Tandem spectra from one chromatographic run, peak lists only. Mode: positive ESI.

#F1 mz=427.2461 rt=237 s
427.2499 (100), 199.1331 (8), 425.2783 (7), 128.0701 (6), 350.1449 (6), 367.1712 (6), 204.0501 (6), 202.1200 (5), 141.1275 (5), 225.1250 (5), 385.0662 (5), 308.1981 (5), 192.1078 (4), 334.6711 (4)

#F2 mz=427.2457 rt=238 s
427.2490 (100), 425.2402 (7), 157.1018 (6), 203.1142 (5), 375.2458 (5), 389.2239 (5), 172.0751 (4), 374.2838 (4), 189.1647 (4), 350.1781 (4), 341.1852 (4), 83.0879 (4), 236.1132 (4), 145.0983 (4)

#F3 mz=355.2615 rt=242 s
355.2619 (100), 133.0995 (17), 147.1166 (14), 145.1000 (13), 353.1601 (11), 353.2384 (11), 245.1520 (11), 259.1713 (11), 336.2453 (10), 187.1534 (10), 353.2180 (9), 131.0847 (9), 185.1350 (9), 213.1650 (9)

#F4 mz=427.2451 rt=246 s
427.2455 (100), 425.1765 (8), 365.1542 (7), 425.2165 (5), 107.0838 (3), 133.0988 (3), 372.2659 (3), 340.9302 (2), 84.0857 (2), 407.2740 (2), 259.1680 (2), 371.2566 (2), 389.2448 (2), 335.1960 (2)

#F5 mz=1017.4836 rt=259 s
517.2419 (100), 501.2496 (69), 518.2500 (36), 502.2502 (23), 405.2070 (15), 305.1953 (13), 245.1149 (11), 381.2047 (10), 229.1266 (10), 399.2180 (9), 523.2217 (9), 283.1311 (9), 519.2537 (8), 157.0994 (7)

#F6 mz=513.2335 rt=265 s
513.2313 (100), 393.2243 (19), 135.0805 (15), 405.1269 (15), 247.1571 (15), 255.1134 (14), 327.1661 (14), 273.1540 (13), 409.1837 (12), 191.1447 (11), 294.9138 (11), 155.1013 (11), 177.0559 (11), 252.1929 (11)

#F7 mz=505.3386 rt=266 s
505.3369 (100), 371.2114 (15), 273.1355 (11), 175.1159 (11), 503.3328 (10), 489.3362 (10), 503.2721 (9), 467.1771 (9), 443.2134 (8), 173.1177 (7), 198.1022 (7), 199.1134 (7), 89.0541 (7), 301.0746 (7)

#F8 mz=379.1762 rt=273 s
379.1710 (100), 119.0839 (14), 93.0697 (14), 159.1131 (13), 177.1256 (11), 76.0779 (10), 241.1843 (9), 373.1699 (9), 319.1463 (9), 350.0203 (9), 224.1310 (8), 321.1710 (8), 362.2257 (8), 203.0716 (8)

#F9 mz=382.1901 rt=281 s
321.1671 (100), 382.1898 (69), 121.1024 (40), 87.0466 (38), 79.0575 (29), 236.0872 (19), 251.1837 (18), 261.1607 (18), 83.0077 (17), 367.2405 (17), 304.9341 (17), 320.1472 (15), 121.0819 (15), 93.0696 (14)

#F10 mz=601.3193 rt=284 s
601.3124 (100), 133.0897 (20), 599.2587 (16), 288.1414 (15), 199.1273 (13), 227.1199 (12), 311.2064 (11), 299.0689 (10), 598.2821 (10), 398.1145 (9), 527.2963 (9), 528.2924 (9), 89.0568 (9), 332.3031 (9)

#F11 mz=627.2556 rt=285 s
624.0323 (100), 627.2591 (39), 625.2549 (30), 625.0405 (27), 387.1812 (22), 447.2009 (21), 318.1982 (14), 599.3288 (14), 248.1378 (13), 476.2752 (12), 156.0776 (12), 114.0827 (11), 567.2476 (11), 123.1207 (10)

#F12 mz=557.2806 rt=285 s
557.2877 (100), 555.3462 (16), 81.0709 (15), 131.0676 (13), 309.2624 (12), 495.2819 (11), 222.1833 (10), 179.1510 (9), 242.1880 (9), 515.2282 (9), 117.0919 (9), 223.1367 (9), 188.1031 (8), 226.0974 (8)

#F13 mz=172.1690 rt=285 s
172.1716 (100), 131.9289 (9), 95.0462 (8), 97.0651 (7), 127.1071 (6)

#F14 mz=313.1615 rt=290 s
313.1597 (100), 291.1716 (13), 174.1311 (10), 194.1655 (10), 209.1134 (9), 311.0270 (8), 242.0689 (8), 255.1549 (7), 210.1600 (7), 125.0260 (6), 173.1218 (6), 233.1985 (5), 255.1252 (5), 171.9944 (5)

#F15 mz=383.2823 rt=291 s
171.1381 (100), 365.2526 (14), 172.1399 (11), 366.2614 (3), 381.1872 (3), 261.1474 (2), 381.1574 (2), 133.0849 (1), 310.8063 (1), 147.1125 (1)

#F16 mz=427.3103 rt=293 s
171.1378 (100), 409.2778 (16), 172.1411 (11), 410.2805 (5), 133.0857 (3), 89.0614 (2), 411.2782 (1), 425.2106 (1), 127.1110 (1), 173.1428 (1), 177.1199 (1)

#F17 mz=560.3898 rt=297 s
171.1377 (100), 558.3845 (39), 541.3583 (20), 172.1411 (11), 89.0593 (5), 542.3611 (5), 133.0853 (5), 560.3945 (3), 177.1111 (2), 303.2159 (2), 419.2210 (1), 221.1392 (1), 215.1647 (1)

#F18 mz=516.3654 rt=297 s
171.1377 (100), 514.3586 (22), 497.3320 (19), 172.1409 (10), 498.3347 (5), 133.0842 (4), 177.1110 (3), 89.0593 (2), 516.3651 (2), 173.1422 (1), 499.3372 (1), 221.1373 (1)

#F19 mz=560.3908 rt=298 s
171.1377 (100), 558.3842 (36), 541.3572 (19), 172.1412 (11), 133.0851 (6), 542.3597 (5), 89.0594 (4), 177.1122 (3), 560.3905 (2), 419.2265 (1), 173.1433 (1), 347.2429 (1)

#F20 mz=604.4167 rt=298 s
171.1378 (100), 602.4097 (46), 585.3836 (13), 172.1409 (12), 133.0854 (7), 89.0592 (6), 586.3854 (4), 177.1111 (3), 604.4180 (2), 303.2122 (1), 215.1629 (1), 463.2545 (1), 587.3848 (1)

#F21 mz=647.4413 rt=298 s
171.1377 (100), 647.4403 (15), 629.4109 (11), 172.1408 (10), 133.0855 (9), 89.0595 (8), 177.1122 (3), 630.4155 (2), 507.2710 (2), 631.4127 (2), 215.1605 (1), 173.1428 (1), 645.3098 (1), 87.0450 (1)

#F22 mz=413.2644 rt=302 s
413.2655 (100), 171.1370 (35), 411.1986 (11), 410.7650 (4), 291.1643 (4), 133.0868 (3), 401.7528 (3), 339.1799 (3), 153.0759 (3), 172.1479 (3), 229.1495 (3), 290.9951 (3), 125.0050 (2), 175.0776 (2)

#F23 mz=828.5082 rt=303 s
828.5026 (100), 171.1371 (11), 437.2759 (5), 825.5509 (5), 825.5153 (5), 245.1529 (4), 824.5565 (4), 374.2868 (4), 507.2948 (4), 765.3691 (4), 391.2858 (3), 173.1494 (3), 87.0447 (3), 129.9836 (3)

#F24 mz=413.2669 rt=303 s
413.2651 (100), 171.1374 (33), 411.1918 (4), 411.2552 (3), 172.1448 (2), 351.1776 (2), 133.0817 (2), 177.1118 (2), 89.0598 (2), 291.1688 (2), 375.1929 (2), 95.0822 (1), 90.0637 (1), 155.0985 (1)

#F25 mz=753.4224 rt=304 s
753.4304 (100), 457.3255 (20), 750.3974 (12), 198.1664 (10), 373.1349 (9), 750.4482 (9), 676.0460 (8), 574.4675 (8), 457.2331 (8), 749.4005 (8), 333.2203 (7), 171.1433 (7), 145.0433 (7), 584.0750 (7)

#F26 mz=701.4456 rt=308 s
389.2690 (100), 353.2475 (44), 371.2575 (31), 390.2735 (25), 335.2364 (14), 406.3006 (10), 372.2593 (9), 325.2497 (9), 407.2744 (9), 317.2274 (8), 161.1317 (7), 243.1811 (7), 354.2447 (7), 391.2773 (6)

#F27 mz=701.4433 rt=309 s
389.2689 (100), 390.2697 (28), 371.2575 (27), 353.2448 (25), 335.2361 (12), 354.2509 (9), 391.2751 (8), 407.2767 (7), 699.2849 (6), 326.2495 (6), 699.3343 (5), 277.1890 (5), 698.3073 (5), 177.1169 (5)

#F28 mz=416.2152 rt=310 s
119.0853 (100), 135.0800 (12), 120.0883 (8), 416.2189 (5), 136.0833 (3), 147.0671 (3), 281.1410 (2), 107.0832 (2), 221.1531 (2), 83.0513 (2), 129.0540 (2), 399.3207 (2), 161.1267 (2), 133.0628 (1)

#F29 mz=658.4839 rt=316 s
117.0908 (100), 175.1323 (94), 233.1733 (44), 291.2187 (23), 349.2563 (21), 655.3221 (20), 407.3022 (16), 465.3309 (15), 176.1365 (14), 601.3077 (12), 333.1947 (11), 115.0740 (11), 363.1602 (10), 479.2587 (10)

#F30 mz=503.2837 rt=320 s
503.2824 (100), 247.1660 (15), 168.0658 (15), 427.2404 (13), 457.2961 (12), 271.2110 (12), 501.3143 (11), 215.1044 (11), 227.2009 (11), 458.3473 (10), 143.0835 (10), 351.7228 (9), 250.1893 (9), 459.2896 (9)

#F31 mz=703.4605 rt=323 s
373.2729 (100), 355.2628 (92), 357.2785 (48), 356.2672 (23), 337.2513 (22), 374.2780 (20), 375.2834 (13), 338.2558 (7), 358.2821 (7), 159.1149 (7), 189.1616 (7), 175.1504 (6), 319.2418 (5), 255.1775 (5)

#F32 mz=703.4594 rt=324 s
355.2632 (100), 373.2742 (74), 337.2504 (30), 356.2653 (27), 374.2754 (25), 357.2752 (21), 285.2194 (7), 159.1150 (7), 243.1748 (7), 247.1702 (6), 145.1046 (6), 241.1915 (5), 338.2557 (5), 215.1811 (5)

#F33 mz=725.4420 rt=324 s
413.2662 (100), 414.2709 (28), 415.2790 (12), 285.1852 (10), 723.3168 (10), 335.2195 (7), 117.0708 (6), 667.3084 (5), 645.3179 (4), 323.2633 (4), 665.3211 (3), 131.0856 (3), 356.2654 (3), 705.2906 (3)

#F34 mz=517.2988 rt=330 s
517.2982 (100), 145.0992 (6), 323.2208 (5), 425.2033 (5), 515.3336 (5), 515.2761 (5), 265.2137 (4), 255.0109 (4), 320.1327 (4), 275.1940 (4), 301.2162 (4), 167.0704 (4), 171.0112 (4), 449.1534 (4)

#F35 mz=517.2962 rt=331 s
517.3009 (100), 227.1971 (11), 515.2908 (11), 275.2017 (10), 454.1913 (10), 112.0407 (9), 461.3474 (8), 501.3120 (8), 443.3304 (8), 373.1732 (7), 235.0972 (7), 127.0782 (6), 278.0180 (6), 448.3180 (6)

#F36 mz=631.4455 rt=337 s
199.1694 (100), 631.4473 (17), 200.1718 (12), 613.4147 (12), 89.0593 (5), 614.4207 (4), 133.0856 (4), 201.1746 (2), 177.1131 (1), 331.2483 (1), 221.1379 (1), 463.2497 (1)

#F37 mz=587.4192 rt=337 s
199.1694 (100), 569.3901 (12), 200.1729 (11), 587.4183 (10), 89.0592 (7), 570.3928 (5), 133.0852 (4), 177.1108 (2), 584.2748 (1), 201.1717 (1), 155.1422 (1)

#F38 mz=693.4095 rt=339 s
693.4056 (100), 371.1629 (26), 199.1688 (9), 166.0891 (6), 691.3984 (5), 118.0858 (5), 363.1914 (4), 381.2008 (4), 365.0738 (4), 349.1771 (4), 275.1537 (4), 210.1139 (4), 398.0089 (4), 87.0419 (4)

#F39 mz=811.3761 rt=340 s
811.3685 (100), 752.3497 (30), 89.0609 (29), 807.5522 (28), 751.3495 (27), 809.4734 (23), 209.1326 (20), 195.1129 (18), 372.2330 (17), 732.5585 (16), 753.3386 (16), 200.1788 (15), 194.1061 (15), 451.2488 (14)

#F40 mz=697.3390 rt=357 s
697.3479 (100), 695.3585 (76), 637.3216 (26), 638.3272 (16), 635.3286 (16), 457.2585 (16), 517.2829 (15), 575.3140 (14), 577.2979 (14), 694.4313 (13), 455.2806 (13), 133.0873 (10), 636.3571 (8), 298.1717 (8)

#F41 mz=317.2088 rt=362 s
317.2079 (100), 254.2416 (13), 147.0301 (12), 263.3205 (11), 102.0917 (7), 107.0846 (7), 181.1605 (7), 177.0482 (5), 270.2719 (5), 181.0237 (4)

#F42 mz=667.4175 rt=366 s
89.0598 (100), 665.7546 (62), 177.1122 (58), 133.0857 (56), 665.4295 (38), 247.2044 (36), 102.0677 (26), 121.0645 (20), 495.2569 (20), 166.0902 (20), 221.1386 (20), 144.0783 (20), 660.0798 (19), 291.2320 (16)

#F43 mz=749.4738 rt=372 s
227.2003 (100), 746.5249 (43), 746.9713 (27), 133.0855 (21), 747.4748 (21), 747.5266 (19), 228.2044 (18), 89.0598 (17), 177.1117 (10), 729.5016 (6), 291.2328 (5), 247.2057 (5), 221.1391 (4), 551.3019 (4)

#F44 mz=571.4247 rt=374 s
227.2004 (100), 228.2038 (16), 553.3945 (13), 571.4244 (9), 133.0854 (6), 89.0593 (5), 554.3983 (4), 177.1113 (3), 229.2056 (2), 375.1992 (1), 221.1392 (1), 555.4020 (1)

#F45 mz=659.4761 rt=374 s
227.2008 (100), 659.4775 (16), 228.2041 (15), 641.4470 (9), 133.0856 (8), 89.0594 (7), 177.1120 (4), 642.4515 (4), 229.2079 (2), 463.2534 (2), 221.1389 (2), 121.0644 (1)

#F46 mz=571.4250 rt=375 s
227.2005 (100), 553.3953 (20), 228.2040 (15), 571.4252 (12), 554.3986 (6), 133.0856 (6), 89.0598 (4), 177.1111 (3), 221.1376 (1), 229.2068 (1), 555.4020 (1), 359.2819 (1)

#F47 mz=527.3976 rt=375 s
227.2005 (100), 228.2041 (14), 509.3678 (13), 527.3992 (5), 510.3700 (5), 133.0862 (4), 89.0599 (3), 177.1105 (3), 229.2086 (2), 511.3726 (1)

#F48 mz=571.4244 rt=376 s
227.2006 (100), 228.2039 (14), 553.3956 (13), 571.4246 (9), 133.0854 (5), 89.0597 (5), 554.3992 (3), 177.1113 (3), 229.2063 (1), 555.4011 (1), 221.1369 (1)

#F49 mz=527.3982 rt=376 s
227.2003 (100), 228.2037 (15), 509.3691 (14), 527.3984 (5), 510.3720 (5), 133.0858 (4), 89.0592 (3), 177.1124 (2), 229.2063 (2), 221.1380 (1)

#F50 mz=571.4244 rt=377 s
227.2003 (100), 553.3941 (15), 228.2037 (14), 571.4255 (9), 133.0853 (5), 89.0597 (5), 554.3987 (4), 177.1111 (2), 229.2064 (1), 221.1384 (1), 375.1982 (1)

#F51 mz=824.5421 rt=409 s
824.5425 (100), 255.2323 (4), 820.5841 (3), 256.2334 (3), 595.3283 (2), 257.2357 (1)

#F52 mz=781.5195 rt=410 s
779.5131 (100), 781.5194 (11)

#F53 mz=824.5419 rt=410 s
824.5419 (100), 820.5897 (3), 255.2263 (3), 256.2381 (2), 595.3312 (2), 257.2374 (2), 822.5406 (1)

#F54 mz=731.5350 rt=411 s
255.2319 (100), 256.2351 (17), 731.5342 (14), 133.0849 (6), 713.5046 (5), 89.0596 (5), 177.1115 (3), 257.2374 (2), 507.2775 (2), 714.5074 (2)

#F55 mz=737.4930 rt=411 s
735.4873 (100), 737.4939 (10), 507.2790 (1)

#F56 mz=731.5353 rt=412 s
255.2319 (100), 256.2354 (16), 731.5343 (15), 133.0854 (7), 89.0598 (6), 713.5054 (5), 507.2777 (2), 714.5106 (2), 257.2396 (2), 177.1117 (2)

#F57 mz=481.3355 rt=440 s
283.2638 (100), 133.0845 (28), 284.2671 (23), 89.0594 (16), 479.3344 (13), 177.1115 (12), 239.2386 (8), 221.1375 (8), 131.0695 (5), 182.1583 (5), 479.7772 (5), 428.3721 (4), 102.0665 (4), 80.0551 (3)

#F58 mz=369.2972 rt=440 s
369.2954 (100), 135.1148 (11), 293.1652 (7), 187.1520 (6), 175.1546 (6), 243.0861 (5), 321.1062 (5), 89.0580 (5), 109.0982 (4), 95.0865 (4), 281.0413 (3), 367.1464 (3), 367.3357 (3)

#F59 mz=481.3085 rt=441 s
481.3075 (100), 283.2640 (77), 284.2655 (17), 133.0852 (16), 177.1089 (9), 479.3319 (7), 89.0591 (6), 166.0914 (3), 307.2108 (3), 354.2267 (3), 90.0633 (2), 199.1264 (2), 285.2717 (2), 111.1180 (2)

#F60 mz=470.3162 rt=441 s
283.2661 (100), 284.2677 (31), 470.3166 (15), 89.0604 (11), 221.1386 (10), 109.1031 (8), 95.0843 (7), 467.2990 (7), 177.1103 (7), 377.2157 (6), 210.1276 (6), 239.2331 (6), 135.1290 (5), 468.3608 (5)

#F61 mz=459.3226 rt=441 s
283.2618 (100), 457.3506 (65), 89.0605 (25), 284.2674 (22), 133.0856 (15), 177.1126 (12), 221.1399 (9), 457.2993 (7), 175.0944 (7), 285.2765 (6), 227.1981 (5), 195.0706 (4), 183.9117 (4), 80.0527 (4)

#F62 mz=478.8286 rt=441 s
283.2635 (100), 133.0831 (31), 284.2675 (29), 239.2349 (13), 89.0615 (12), 283.2146 (8), 155.0953 (8), 151.1525 (7), 377.2186 (6), 210.1251 (5), 124.0847 (5), 347.3030 (5), 82.0701 (5), 175.1559 (5)

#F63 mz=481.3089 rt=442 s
481.3076 (100), 283.2635 (46), 133.0858 (12), 284.2670 (11), 89.0599 (10), 177.1142 (6), 479.3334 (5), 285.2662 (3), 265.1635 (3), 221.1416 (3), 87.0462 (2), 146.0905 (2), 155.0953 (2), 190.1215 (2)

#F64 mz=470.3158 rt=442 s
283.2639 (100), 470.3155 (15), 284.2662 (11), 467.5373 (6), 210.1126 (5), 133.0861 (5), 177.1059 (5), 397.2567 (4), 239.2383 (4), 392.2676 (4), 428.2282 (3), 95.0821 (3), 287.2031 (3), 109.1019 (3)

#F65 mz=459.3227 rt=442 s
283.2647 (100), 133.0854 (35), 89.0593 (25), 457.3506 (21), 284.2651 (18), 177.1148 (15), 284.2407 (12), 307.2621 (8), 134.0887 (6), 279.1416 (6), 117.0902 (6), 283.2126 (6), 371.7354 (6), 239.2375 (5)

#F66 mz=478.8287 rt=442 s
283.2621 (100), 284.2709 (27), 89.0608 (16), 133.0847 (13), 255.2328 (9), 188.0987 (7), 391.3079 (5), 166.0863 (5), 264.2762 (4), 365.6957 (4), 377.2142 (4), 117.0888 (4), 134.0895 (4), 229.0169 (4)

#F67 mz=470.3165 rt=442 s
283.2648 (100), 470.3171 (23), 468.3177 (8), 89.0601 (8), 284.2642 (8), 177.1133 (6), 351.6989 (6), 285.2676 (5), 239.2361 (5), 242.2026 (4), 344.8303 (4), 151.1504 (4), 283.1747 (4), 134.0950 (4)

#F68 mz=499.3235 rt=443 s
499.3258 (100), 283.2629 (13), 284.2653 (5), 492.8250 (3), 232.1250 (2), 496.3402 (2), 261.2530 (2), 497.3550 (2), 124.0791 (2), 135.1109 (2), 256.2279 (2), 497.0439 (2), 497.5378 (2), 451.3688 (2)

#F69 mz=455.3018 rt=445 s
455.2968 (100), 283.2654 (13), 155.1019 (10), 216.1742 (8), 166.0883 (8), 121.1008 (8), 237.1863 (7), 276.2849 (7), 99.1062 (7), 293.2060 (7), 360.2217 (6), 135.1118 (6), 335.2927 (6), 427.2053 (6)

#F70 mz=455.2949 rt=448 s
455.2976 (100), 120.0773 (11), 147.0816 (10), 284.2699 (10), 199.8751 (9), 438.3311 (9), 395.2622 (9), 165.1599 (8), 103.0416 (8), 159.1356 (7), 396.3324 (7), 414.2262 (7), 312.1871 (7), 409.2670 (7)

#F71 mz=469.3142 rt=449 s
469.3154 (100), 133.0857 (5), 466.5362 (5), 131.0572 (5), 207.1225 (5), 255.1720 (5), 200.1026 (5), 139.0513 (4), 248.2565 (4), 412.3182 (4), 205.0967 (4), 166.0908 (3), 449.3608 (3), 285.8124 (3)

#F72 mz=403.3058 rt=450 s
283.2638 (100), 166.0872 (59), 120.0820 (23), 284.2620 (12), 103.0373 (10), 208.2674 (6), 167.0911 (5), 387.1206 (5), 231.1154 (5), 401.2809 (4), 147.0614 (4), 233.0400 (4), 110.0712 (4), 81.0704 (4)

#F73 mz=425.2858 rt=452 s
425.2913 (100), 109.1027 (11), 147.1111 (10), 303.1485 (9), 110.0997 (9), 227.1951 (9), 170.9756 (7), 129.0689 (7), 165.0856 (6), 89.0583 (6), 95.0821 (6), 385.3388 (6), 97.1001 (6), 218.0488 (6)

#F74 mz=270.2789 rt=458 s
270.2784 (100), 202.0666 (3)

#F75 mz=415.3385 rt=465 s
309.2803 (100), 310.2794 (12), 311.2939 (11), 115.0711 (9), 267.2603 (9), 385.2257 (8), 98.9757 (7), 309.2155 (7), 273.2229 (7), 101.0614 (7), 235.2374 (6), 83.0864 (6), 125.1273 (5), 109.0966 (5)

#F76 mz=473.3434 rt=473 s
311.2953 (100), 171.1355 (44), 89.0606 (32), 312.2971 (26), 471.3330 (24), 227.1945 (20), 133.0834 (20), 177.1117 (18), 283.2661 (13), 87.0437 (12), 470.3598 (11), 83.0869 (10), 199.1696 (10), 221.1367 (10)

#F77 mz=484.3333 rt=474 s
311.2966 (100), 312.2971 (21), 95.0831 (8), 87.0433 (6), 210.1169 (6), 115.1128 (5), 184.1763 (5), 267.2687 (4), 377.2069 (4), 133.0856 (4), 245.1957 (4), 166.0890 (4), 221.1350 (3), 149.1246 (3)

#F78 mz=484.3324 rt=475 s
311.2923 (100), 312.2950 (19), 89.0613 (11), 313.3055 (10), 481.2583 (9), 210.1282 (7), 267.2737 (7), 90.0644 (6), 150.0109 (6), 264.0569 (6), 351.7102 (5), 164.0343 (5), 482.3684 (5), 189.1081 (5)

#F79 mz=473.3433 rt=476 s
311.2945 (100), 312.2944 (22), 133.0835 (20), 89.0607 (17), 177.1105 (13), 471.3287 (11), 87.0471 (7), 175.0975 (5), 471.3661 (5), 221.1351 (5), 199.1251 (5), 113.0570 (4), 219.1200 (4), 220.1205 (4)

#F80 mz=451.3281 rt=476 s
311.2957 (100), 133.0869 (34), 227.2026 (17), 89.0615 (14), 312.2985 (14), 183.1778 (11), 177.1119 (6), 87.0435 (5), 98.9825 (4), 129.0711 (4), 137.1357 (4), 175.0991 (4), 399.1947 (4), 449.2960 (3)

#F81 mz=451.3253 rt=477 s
311.2908 (100), 89.0608 (23), 133.0840 (20), 171.1396 (17), 312.2960 (13), 98.9840 (7), 125.1326 (7), 177.1111 (7), 413.1601 (6), 228.1993 (6), 266.2177 (6), 311.2406 (5), 323.2151 (5), 95.0829 (5)

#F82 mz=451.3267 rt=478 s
311.2943 (100), 133.0883 (24), 312.3001 (20), 177.1123 (17), 89.0606 (17), 267.2698 (12), 171.1434 (10), 109.1006 (9), 239.1465 (8), 449.3475 (8), 183.1694 (7), 299.3039 (7), 309.1967 (6), 314.3078 (6)

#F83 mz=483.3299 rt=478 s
483.3326 (100), 311.2935 (48), 115.1133 (15), 481.3492 (14), 173.1591 (9), 185.1360 (8), 478.9193 (7), 175.1288 (6), 480.5625 (6), 446.6520 (5), 312.2957 (5), 464.4059 (5), 173.1170 (5), 267.2745 (5)

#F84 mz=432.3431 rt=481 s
311.2934 (100), 166.0875 (24), 312.2977 (16), 120.0790 (10), 432.3476 (8), 312.1693 (4), 213.0220 (4), 328.2736 (3), 115.0747 (3), 133.0856 (3), 180.9803 (3), 285.0761 (3), 97.1032 (3), 374.7844 (3)

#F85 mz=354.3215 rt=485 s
331.3042 (100), 354.3187 (26), 95.0158 (22), 313.2882 (21), 77.0053 (17), 117.0754 (16), 99.0602 (14), 349.3056 (14), 107.0513 (12), 131.0900 (9), 295.2871 (8), 197.1255 (8), 202.1031 (8), 303.2683 (8)

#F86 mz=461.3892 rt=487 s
311.2933 (100), 312.2986 (44), 207.2162 (10), 105.0718 (10), 208.0250 (9), 109.0987 (9), 301.1595 (9), 311.7044 (8), 300.0725 (7), 124.0807 (7), 338.1013 (7), 97.1024 (6), 157.1544 (6), 151.0966 (6)

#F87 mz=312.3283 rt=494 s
312.3256 (100), 270.2740 (7), 294.0332 (5), 297.1595 (4), 310.1279 (4), 275.1950 (4), 153.1677 (4), 95.0832 (4), 269.2776 (4), 309.3662 (3), 310.1686 (3), 153.1290 (3), 309.8904 (3), 228.2309 (3)

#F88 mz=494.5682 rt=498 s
494.5688 (100), 229.0472 (13), 284.3016 (8), 89.0528 (8), 293.2815 (8), 492.5722 (8), 109.0997 (6), 435.2775 (6), 111.1173 (6), 251.0560 (6), 465.3835 (6), 81.0693 (6), 287.1958 (6), 137.0962 (5)

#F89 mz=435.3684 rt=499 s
98.9834 (100), 179.0045 (29), 198.9943 (20), 197.0025 (13), 433.3113 (12), 85.0983 (11), 180.9882 (11), 317.2103 (10), 157.1210 (9), 214.9860 (8), 247.0044 (8), 331.1722 (8), 357.3408 (8), 398.0061 (8)

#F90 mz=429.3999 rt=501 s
109.1003 (100), 127.1129 (22), 427.3031 (22), 110.1032 (13), 393.3745 (8), 336.3279 (6), 427.2455 (6), 165.0991 (4), 267.2672 (4), 394.3808 (4), 85.1023 (3), 109.0671 (3), 188.1481 (3), 194.9905 (3)

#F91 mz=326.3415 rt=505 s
326.3439 (100), 284.2982 (12), 324.3346 (6), 274.8940 (6), 117.0381 (5), 285.2991 (5), 191.1844 (5), 323.9777 (5), 311.2698 (5), 75.0590 (4), 239.1151 (4), 281.1326 (3), 133.0861 (3), 183.1476 (3)

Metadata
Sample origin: Homo sapiens
Instrument: maXis impact HD
Material: stool (fecal swab)
Method: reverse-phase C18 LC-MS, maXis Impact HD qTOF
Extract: 90% ethanol-water
Study: American Gut Phase 1 - Metabolomics
Repository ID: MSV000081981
